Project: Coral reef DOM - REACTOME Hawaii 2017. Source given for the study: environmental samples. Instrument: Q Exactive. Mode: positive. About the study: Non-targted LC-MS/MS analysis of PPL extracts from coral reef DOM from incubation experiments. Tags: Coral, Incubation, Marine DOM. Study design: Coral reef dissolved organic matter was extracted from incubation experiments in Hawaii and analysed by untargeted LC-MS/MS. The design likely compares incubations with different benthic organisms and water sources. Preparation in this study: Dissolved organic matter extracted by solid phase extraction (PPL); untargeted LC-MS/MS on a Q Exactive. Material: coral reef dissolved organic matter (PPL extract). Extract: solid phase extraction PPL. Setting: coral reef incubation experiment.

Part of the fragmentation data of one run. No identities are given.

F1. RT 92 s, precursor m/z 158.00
[78.9972] 0.09
[97.0076] 0.46
[106.9919] 0.50
[125.0025] 1.00

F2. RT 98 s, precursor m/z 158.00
[78.9972] 0.10
[97.0076] 0.41
[98.0601] 0.04
[106.9919] 0.47
[125.0025] 1.00

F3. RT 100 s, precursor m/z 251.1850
[117.0909] 1.00
[165.0959] 0.06
[175.1317] 0.07
[178.1109] 0.12
[185.8749] 0.07
[192.0650] 0.11
[205.1328] 0.33
[232.9293] 0.07
[233.0914] 0.08
[233.1292] 0.45

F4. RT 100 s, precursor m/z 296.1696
[108.0463] 0.09
[117.0910] 1.00
[124.0831] 0.12
[150.9378] 0.09
[175.1327] 0.42
[251.1844] 0.92

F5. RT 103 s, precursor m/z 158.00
[78.9972] 0.10
[97.0076] 0.41
[106.9919] 0.49
[125.0025] 1.00

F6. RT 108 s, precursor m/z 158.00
[78.9972] 0.11
[97.0076] 0.42
[106.9919] 0.50
[125.0025] 1.00

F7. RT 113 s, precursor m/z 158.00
[78.9971] 0.09
[97.0076] 0.39
[106.9919] 0.45
[125.0025] 1.00

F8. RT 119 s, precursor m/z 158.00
[78.9972] 0.09
[97.0076] 0.40
[106.9919] 0.49
[125.0025] 1.00

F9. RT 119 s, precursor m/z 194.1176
[91.0542] 0.43
[102.0549] 0.05
[107.0490] 0.03
[135.0440] 0.45
[147.1168] 0.03
[194.1175] 1.00

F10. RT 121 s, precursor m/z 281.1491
[245.1284] 0.30
[263.1387] 0.27
[281.1492] 1.00

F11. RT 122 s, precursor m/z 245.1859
[83.0857] 0.05
[100.1121] 0.98
[117.1387] 0.07
[209.1650] 0.24
[210.1488] 0.04
[227.1756] 0.10
[245.1860] 1.00

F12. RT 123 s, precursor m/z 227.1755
[83.0854] 0.06
[100.1121] 1.00
[209.1652] 0.35
[227.1758] 0.44

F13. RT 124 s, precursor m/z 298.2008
[83.0855] 0.06
[88.0394] 0.11
[95.0860] 0.04
[121.1013] 0.04
[126.0552] 0.40
[137.0958] 0.11
[168.1021] 0.30
[170.1170] 0.04
[186.1128] 0.73
[193.1592] 0.11
[280.1580] 0.06
[280.1902] 0.51
[281.1143] 0.03
[298.2008] 1.00

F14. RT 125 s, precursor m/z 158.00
[78.9972] 0.09
[97.0077] 0.40
[106.9920] 0.49
[125.0026] 1.00

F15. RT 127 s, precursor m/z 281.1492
[164.1064] 0.01
[176.1062] 0.01
[237.1231] 0.01
[245.1283] 0.29
[263.0637] 0.01
[263.1062] 0.02
[263.1390] 0.25
[264.0847] 0.02
[264.1221] 0.03
[281.1498] 1.00

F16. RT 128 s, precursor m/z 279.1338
[87.0441] 0.04
[116.0707] 0.23
[123.0810] 0.02
[136.0757] 0.20
[149.0235] 0.38
[152.0710] 0.02
[158.9065] 0.02
[219.0578] 0.19
[233.0955] 0.02
[233.1281] 0.04
[243.1130] 0.07
[261.0854] 0.02
[261.1237] 0.19
[279.1343] 1.00

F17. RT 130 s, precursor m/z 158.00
[78.9972] 0.09
[97.0077] 0.42
[106.9920] 0.50
[125.0026] 1.00

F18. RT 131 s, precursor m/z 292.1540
[96.0807] 0.05
[110.0966] 0.03
[119.0860] 0.01
[128.8766] 0.01
[164.1059] 0.01
[181.8378] 0.01
[228.1391] 0.02
[274.1157] 0.02
[274.1437] 0.18
[292.1547] 1.00

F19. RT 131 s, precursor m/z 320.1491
[202.1224] 0.02
[220.9345] 0.01
[230.1543] 0.24
[238.1227] 0.08
[256.1346] 0.02
[258.1488] 0.13
[284.1285] 0.07
[302.1391] 0.27
[320.1497] 1.00

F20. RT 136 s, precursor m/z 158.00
[78.9972] 0.09
[97.0077] 0.42
[106.9920] 0.46
[125.0026] 1.00

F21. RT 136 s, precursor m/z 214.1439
[88.0393] 0.03
[91.0541] 0.02
[93.0699] 0.03
[105.0703] 0.02
[111.1042] 0.03
[119.0856] 0.18
[133.1012] 0.12
[136.1121] 0.28
[140.0707] 0.09
[142.0862] 0.05
[154.1230] 0.12
[178.1235] 0.05
[196.1331] 0.23
[214.1437] 1.00

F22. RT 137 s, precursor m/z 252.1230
[216.1020] 0.04
[234.1127] 1.00
[252.1210] 0.16

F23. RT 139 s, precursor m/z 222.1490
[87.0440] 0.01
[91.0543] 0.23
[98.0602] 0.01
[107.0856] 0.09
[116.0707] 0.15
[130.0864] 0.05
[178.1223] 0.02
[222.1492] 1.00

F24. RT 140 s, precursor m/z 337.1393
[147.8185] 0.02
[213.0909] 0.02
[217.9567] 0.02
[247.1091] 0.02
[273.1226] 0.02
[275.1385] 0.04
[276.0862] 0.02
[277.1185] 0.03
[291.1320] 0.02
[301.1171] 0.13
[319.0916] 0.05
[319.1266] 0.31
[319.1606] 0.02
[337.1394] 1.00

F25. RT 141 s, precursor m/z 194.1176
[107.0491] 0.04
[135.0441] 0.46
[149.0600] 0.02
[170.9732] 0.01
[176.1073] 0.02
[194.1178] 1.00

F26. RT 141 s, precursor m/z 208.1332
[91.0542] 0.01
[149.0600] 0.11
[151.0751] 0.04
[164.0829] 0.03
[165.0911] 0.41
[176.1070] 0.04
[177.0912] 0.06
[179.1070] 0.19
[184.9694] 0.03
[193.1097] 0.03
[208.1333] 1.00

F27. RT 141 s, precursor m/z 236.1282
[86.0966] 0.02
[113.0101] 0.01
[159.1044] 0.02
[172.1116] 0.10
[174.1276] 0.03
[176.1064] 0.11
[177.0551] 0.02
[190.1226] 0.04
[200.1072] 0.36
[218.0807] 0.09
[218.1179] 0.42
[236.1277] 1.00

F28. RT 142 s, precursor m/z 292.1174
[100.9822] 0.01
[134.0603] 0.01
[143.9762] 0.01
[177.1006] 0.01
[178.0873] 0.01
[206.0812] 0.07
[221.7645] 0.01
[230.1188] 0.01
[246.1123] 0.08
[264.1232] 0.08
[274.1077] 0.07
[274.1470] 0.01
[276.0627] 0.01
[292.1179] 1.00

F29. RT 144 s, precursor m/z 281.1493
[176.1068] 0.03
[189.1028] 0.02
[190.0858] 0.01
[194.1028] 0.01
[194.1177] 0.05
[217.0977] 0.01
[221.1287] 0.15
[249.1233] 0.35
[263.1026] 0.03
[263.1396] 0.07
[281.1496] 1.00

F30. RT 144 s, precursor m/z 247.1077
[124.0869] 0.06
[174.0786] 0.08
[201.1022] 0.08
[229.0605] 0.04
[229.0972] 0.61
[247.1075] 1.00

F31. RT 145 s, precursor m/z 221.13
[146.0838] 0.06
[163.0865] 0.03
[164.0948] 0.03
[175.1232] 0.18
[188.0937] 0.01
[193.0968] 0.01
[193.1348] 0.02
[203.1181] 0.35
[221.1287] 1.00

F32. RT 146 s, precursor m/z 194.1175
[107.0489] 0.04
[124.0505] 0.05
[135.0441] 0.52
[149.0596] 0.03
[176.1067] 0.04
[194.1181] 1.00

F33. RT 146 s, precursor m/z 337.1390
[81.1031] 0.02
[164.0716] 0.04
[178.9790] 0.02
[247.1082] 0.03
[273.1203] 0.03
[274.1081] 0.03
[291.1321] 0.09
[292.1184] 0.02
[319.0952] 0.04
[319.1289] 0.27
[319.1617] 0.03
[320.1142] 0.04
[320.1491] 0.02
[337.1395] 1.00

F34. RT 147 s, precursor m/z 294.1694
[102.0914] 0.02
[105.0699] 0.01
[112.1125] 0.01
[115.0751] 0.02
[161.0141] 0.01
[187.9843] 0.01
[248.1289] 0.01
[273.7768] 0.02
[276.1599] 0.02
[294.1698] 1.00

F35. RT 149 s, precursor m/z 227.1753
[79.0544] 0.01
[83.0858] 0.01
[96.0807] 0.18
[100.1121] 0.29
[113.1074] 0.03
[114.0912] 0.11
[124.0755] 0.01
[209.1356] 0.02
[209.1649] 0.32
[227.1755] 1.00

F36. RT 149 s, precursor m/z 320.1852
[121.0661] 0.02
[204.1387] 0.02
[206.0490] 0.01
[208.1330] 0.06
[210.8064] 0.01
[210.9360] 0.01
[302.1071] 0.02
[302.1422] 0.05
[320.1856] 1.00

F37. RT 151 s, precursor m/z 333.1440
[242.1052] 0.08
[255.1119] 0.04
[273.1240] 0.04
[301.1176] 1.00
[315.1338] 0.05
[333.1445] 0.82

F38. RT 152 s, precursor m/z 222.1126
[107.0855] 0.22
[116.0706] 0.59
[147.0678] 0.16
[148.0754] 0.04
[161.0833] 0.05
[176.1070] 0.72
[178.1223] 0.04
[204.1019] 0.98
[222.1130] 1.00

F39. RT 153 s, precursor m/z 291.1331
[110.0599] 0.06
[125.0597] 0.33
[142.0864] 0.07
[152.0708] 0.10
[184.0969] 0.46
[229.1341] 0.04
[244.1205] 0.03
[245.1285] 0.08
[246.1336] 0.17
[247.1070] 0.02
[247.1449] 0.02
[273.0892] 0.03
[273.1231] 0.34
[291.1340] 1.00

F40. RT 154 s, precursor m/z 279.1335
[149.0233] 0.27
[188.0940] 0.08
[219.0568] 0.14
[235.1430] 0.02
[247.1077] 0.60
[261.0866] 0.06
[261.1225] 0.16
[262.1089] 0.03
[279.1339] 1.00

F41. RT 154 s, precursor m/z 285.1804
[99.0441] 0.03
[102.0551] 0.07
[108.0807] 0.18
[109.0648] 0.23
[149.0965] 0.07
[166.1226] 1.00
[167.1066] 0.14
[250.1433] 0.07
[268.1539] 0.27
[285.1823] 0.19

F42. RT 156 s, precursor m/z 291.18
[83.0493] 0.04
[126.0557] 0.04
[138.0549] 0.18
[139.0584] 0.26
[157.0835] 1.00
[161.0605] 0.04
[202.0883] 0.04
[226.1103] 0.21
[240.1252] 0.23
[255.1488] 0.58
[273.0875] 0.05
[273.1235] 0.24
[273.1594] 0.58
[274.1065] 0.05

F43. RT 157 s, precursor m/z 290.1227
[96.0444] 0.04
[98.0600] 0.07
[126.0549] 0.18
[138.0550] 1.00
[144.0656] 0.19
[168.0656] 0.16
[186.0765] 0.11

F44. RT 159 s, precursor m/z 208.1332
[84.9598] 0.03
[107.0492] 0.03
[149.0599] 0.29
[150.0912] 0.03
[162.0915] 0.04
[162.1274] 0.07
[163.0390] 0.04
[166.0858] 0.03
[174.9845] 0.03
[180.1017] 0.03
[184.9693] 0.08
[190.0860] 0.08
[190.1226] 0.08
[208.1333] 1.00

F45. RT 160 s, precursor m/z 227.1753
[100.1121] 1.00
[135.0810] 0.03
[181.0858] 0.03
[209.1311] 0.04
[209.1651] 0.29
[210.0405] 0.03
[227.1756] 0.48

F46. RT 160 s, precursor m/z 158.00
[78.9972] 0.09
[87.0442] 0.04
[97.0076] 0.42
[106.9920] 0.48
[125.0026] 1.00

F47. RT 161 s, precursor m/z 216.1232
[87.0804] 0.25
[97.0647] 0.17
[98.0599] 0.05
[100.0757] 0.16
[111.0803] 0.17
[112.0755] 0.07
[124.0758] 0.14
[125.0599] 0.47
[139.0753] 0.26
[142.0865] 0.26
[156.1021] 0.12
[157.0862] 1.00
[198.1126] 0.22
[216.1235] 0.18

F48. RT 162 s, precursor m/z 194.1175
[107.0491] 0.04
[135.0441] 0.45
[137.0826] 0.01
[149.0597] 0.02
[194.1180] 1.00

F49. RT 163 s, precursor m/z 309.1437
[117.0909] 0.09
[135.1169] 0.04
[204.1018] 0.05
[206.1180] 0.04
[218.1180] 0.10
[222.1126] 0.04
[246.1120] 0.04
[249.1227] 0.05
[263.1376] 0.09
[273.1220] 0.10
[291.0968] 0.09
[291.1330] 0.61
[292.1158] 0.08
[309.1442] 1.00

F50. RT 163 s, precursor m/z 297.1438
[110.0598] 0.15
[124.0756] 0.06
[188.1071] 0.19
[190.1228] 0.25
[233.1287] 0.81
[234.1124] 0.24
[235.1088] 0.08
[236.0920] 0.07
[251.1035] 0.07
[251.1382] 0.07
[252.1235] 0.09
[279.1339] 0.36
[283.0301] 0.08
[297.1445] 1.00

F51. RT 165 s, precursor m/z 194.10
[107.0491] 0.07
[135.0440] 1.00
[137.0820] 0.04
[149.0596] 0.04
[176.1070] 0.14
[194.1029] 0.52

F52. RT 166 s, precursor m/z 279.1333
[149.0234] 0.24
[170.0813] 0.03
[187.0871] 0.03
[188.0941] 0.02
[190.0861] 0.02
[216.1021] 0.02
[217.1333] 0.02
[219.0570] 0.15
[233.1293] 0.03
[247.1076] 0.42
[261.0898] 0.04
[261.1230] 0.22
[262.1069] 0.03
[279.1347] 1.00

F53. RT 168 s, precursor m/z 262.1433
[213.1151] 0.12
[216.1393] 0.01
[217.0606] 0.02
[218.1172] 0.03
[229.1099] 0.07
[234.0392] 0.02
[244.1337] 0.14
[262.1436] 1.00

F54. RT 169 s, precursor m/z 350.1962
[306.2071] 0.06
[332.1180] 0.03
[332.1898] 0.02
[350.1963] 1.00

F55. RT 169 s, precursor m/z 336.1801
[111.0439] 0.02
[204.1014] 0.01
[291.1307] 0.02
[297.9984] 0.01
[318.0986] 0.02
[318.1376] 0.05
[319.0944] 0.01
[319.1291] 0.03
[336.1800] 1.00

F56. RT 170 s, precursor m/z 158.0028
[78.9971] 0.10
[87.0441] 0.07
[97.0076] 0.41
[106.9919] 0.49
[125.0025] 1.00

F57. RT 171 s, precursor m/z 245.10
[86.0601] 0.01
[86.0966] 0.09
[184.1341] 0.01
[200.1067] 0.02
[245.0999] 1.00

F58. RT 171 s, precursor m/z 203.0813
[109.0761] 0.48
[116.0496] 0.04
[129.0182] 0.04
[175.0867] 1.00
[203.0814] 0.80

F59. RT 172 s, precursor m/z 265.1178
[166.1090] 0.05
[175.0869] 0.09
[192.1020] 0.02
[219.1161] 0.03
[220.1087] 0.06
[229.0970] 0.35
[247.1078] 0.59
[247.1437] 0.06
[248.0931] 0.04
[265.1183] 1.00

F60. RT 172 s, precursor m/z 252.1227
[86.0967] 0.03
[105.0699] 0.15
[234.0751] 0.03
[234.1124] 1.00
[252.1236] 0.22
